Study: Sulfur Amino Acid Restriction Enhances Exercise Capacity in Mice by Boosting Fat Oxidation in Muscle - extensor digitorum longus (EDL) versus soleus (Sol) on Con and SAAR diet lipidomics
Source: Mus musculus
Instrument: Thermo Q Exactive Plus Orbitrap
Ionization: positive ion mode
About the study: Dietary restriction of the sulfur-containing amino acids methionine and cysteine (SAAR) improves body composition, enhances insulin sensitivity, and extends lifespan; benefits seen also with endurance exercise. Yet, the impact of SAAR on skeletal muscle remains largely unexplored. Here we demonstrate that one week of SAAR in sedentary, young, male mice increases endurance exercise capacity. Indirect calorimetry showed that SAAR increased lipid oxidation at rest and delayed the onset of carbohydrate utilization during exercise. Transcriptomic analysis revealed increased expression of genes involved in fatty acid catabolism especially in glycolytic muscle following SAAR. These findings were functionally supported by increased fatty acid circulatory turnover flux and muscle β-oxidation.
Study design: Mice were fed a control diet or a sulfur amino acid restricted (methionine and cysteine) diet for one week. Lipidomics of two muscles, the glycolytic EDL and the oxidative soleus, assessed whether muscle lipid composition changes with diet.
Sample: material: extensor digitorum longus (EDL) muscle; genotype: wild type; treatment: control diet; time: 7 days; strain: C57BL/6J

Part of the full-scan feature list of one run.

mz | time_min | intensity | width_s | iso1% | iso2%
425.377 | 13.02 | 1.6e5 | 87 | - | -
791.706 | 13.04 | 3.3e5 | 59 | - | -
676.302 | 13.04 | 2.7e5 | 8 | - | -
788.542 | 13.04 | 2.4e5 | 13 | 45 | -
653.550 | 13.04 | 2.0e5 | 8 | - | -
489.393 | 13.04 | 1.8e5 | 10 | - | -
930.606 | 13.07 | 7.0e5 | 8 | 60 | -
812.541 | 13.07 | 3.2e5 | 13 | 50 | -
740.519 | 13.07 | 3.0e5 | 8 | 40 | -
792.574 | 13.07 | 2.3e5 | 14 | 43 | -
721.584 | 13.07 | 2.1e5 | 10 | - | -
913.575 | 13.07 | 1.9e5 | 20 | 67 | -
766.776 | 13.09 | 8.6e5 | 8 | 55 | 17
723.707 | 13.09 | 8.2e5 | 7 | 42 | 13
782.770 | 13.09 | 4.9e5 | 15 | 55 | -
710.712 | 13.09 | 4.5e5 | 10 | 50 | -
761.723 | 13.09 | 3.8e5 | 19 | 55 | -
747.706 | 13.09 | 2.8e5 | 7 | - | -
808.583 | 13.09 | 2.4e5 | 10 | 62 | -
610.576 | 13.09 | 2.1e5 | 14 | - | -
827.036 | 13.09 | 2.1e5 | 7 | - | -
798.765 | 13.09 | 1.7e5 | 12 | - | -
842.507 | 13.11 | 4.9e5 | 14 | 48 | -
862.606 | 13.11 | 4.7e5 | 8 | 63 | -
647.643 | 13.11 | 4.6e5 | 11 | 47 | -
805.286 | 13.11 | 3.7e5 | 7 | 54 | -
644.466 | 13.14 | 3.5e5 | 8 | - | -
426.430 | 13.14 | 1.6e5 | 14 | - | -
783.562 | 13.16 | 1.1e6 | 15 | 16 | -
810.505 | 13.16 | 6.6e5 | 10 | 48 | 17
688.490 | 13.16 | 3.7e5 | 17 | 36 | -
803.827 | 13.16 | 3.5e5 | 10 | 48 | -
851.589 | 13.16 | 2.5e5 | 10 | 61 | -
837.572 | 13.16 | 2.3e5 | 8 | 60 | -
758.473 | 13.16 | 2.1e5 | 10 | - | -
906.605 | 13.18 | 4.7e5 | 11 | 58 | -
767.676 | 13.20 | 1.0e6 | 14 | 52 | 21
830.732 | 13.20 | 6.6e5 | 15 | 53 | 16
723.579 | 13.20 | 5.5e5 | 12 | 57 | -
386.341 | 13.20 | 4.4e5 | 11 | 21 | -
808.486 | 13.20 | 2.6e5 | 11 | 54 | -
685.047 | 13.20 | 2.2e5 | 8 | 56 | -
834.562 | 13.20 | 2.1e5 | 10 | - | -
858.764 | 13.20 | 1.9e5 | 14 | 82 | -
629.549 | 13.20 | 1.9e5 | 10 | 61 | -
658.483 | 13.20 | 1.6e5 | 7 | - | -
781.691 | 13.23 | 8.8e5 | 14 | 61 | 23
384.325 | 13.23 | 8.5e5 | 17 | 38 | -
844.748 | 13.23 | 5.8e5 | 12 | 47 | 17
816.716 | 13.23 | 3.4e5 | 17 | 78 | -
411.382 | 13.23 | 3.2e5 | 12 | - | -
889.578 | 13.23 | 2.4e5 | 11 | 45 | -
686.195 | 13.23 | 2.3e5 | 12 | 55 | -
803.037 | 13.23 | 1.9e5 | 11 | - | -
712.489 | 13.23 | 1.7e5 | 8 | - | -
744.697 | 13.25 | 7.3e5 | 15 | - | -
716.664 | 13.25 | 4.9e5 | 12 | 42 | -
804.745 | 13.25 | 3.5e5 | 15 | - | -
632.528 | 13.25 | 3.0e5 | 11 | 37 | -
383.351 | 13.25 | 2.8e5 | 10 | - | -
795.707 | 13.25 | 2.7e5 | 12 | 60 | -
618.512 | 13.27 | 8.9e5 | 11 | 39 | -
604.496 | 13.27 | 5.4e5 | 10 | 42 | -
744.493 | 13.27 | 3.3e5 | 10 | 55 | -
707.135 | 13.27 | 2.4e5 | 10 | 42 | -
491.481 | 13.27 | 1.7e5 | 10 | - | -
340.348 | 13.27 | 1.5e5 | 14 | - | -
894.599 | 13.27 | 1.5e5 | 10 | - | -
589.460 | 13.27 | 1.5e5 | 11 | - | -
630.512 | 13.30 | 1.2e6 | 11 | 33 | -
576.465 | 13.30 | 4.1e5 | 12 | - | -
508.508 | 13.30 | 1.6e5 | 8 | - | -
578.375 | 13.30 | 1.6e5 | 7 | - | -
665.596 | 13.32 | 4.6e5 | 43 | - | -
777.717 | 13.32 | 1.9e5 | 13 | - | -
705.933 | 13.32 | 1.9e5 | 7 | - | -
766.553 | 13.32 | 1.6e5 | 8 | 67 | -
679.448 | 13.34 | 1.3e6 | 10 | 55 | 10
609.591 | 13.34 | 3.9e5 | 10 | 51 | -
900.550 | 13.34 | 2.5e5 | 8 | 49 | -
846.728 | 13.34 | 2.4e5 | 13 | - | -
814.557 | 13.34 | 1.6e5 | 11 | - | -
814.534 | 13.37 | 1.2e6 | 8 | 63 | -
381.335 | 13.37 | 2.1e5 | 8 | - | -
811.701 | 13.37 | 1.5e5 | 18 | - | -
766.534 | 13.39 | 5.2e5 | 14 | 50 | -
790.536 | 13.39 | 4.1e5 | 11 | 42 | -
876.549 | 13.39 | 3.6e5 | 8 | 58 | -
621.486 | 13.39 | 1.9e5 | 8 | 44 | -
714.506 | 13.41 | 1.2e6 | 11 | 41 | -
888.621 | 13.41 | 3.1e5 | 10 | - | -
751.572 | 13.41 | 2.1e5 | 7 | 65 | -
533.383 | 13.41 | 1.7e5 | 7 | - | -
868.525 | 13.44 | 3.2e5 | 11 | 55 | -
829.809 | 13.44 | 2.3e5 | 10 | 59 | -
519.513 | 13.46 | 3.7e5 | 13 | 49 | -
831.335 | 13.46 | 2.5e5 | 13 | - | -
447.346 | 13.48 | 9.4e5 | 15 | 37 | -
491.409 | 13.48 | 6.7e5 | 10 | 36 | -
608.597 | 13.48 | 4.2e5 | 14 | 38 | -
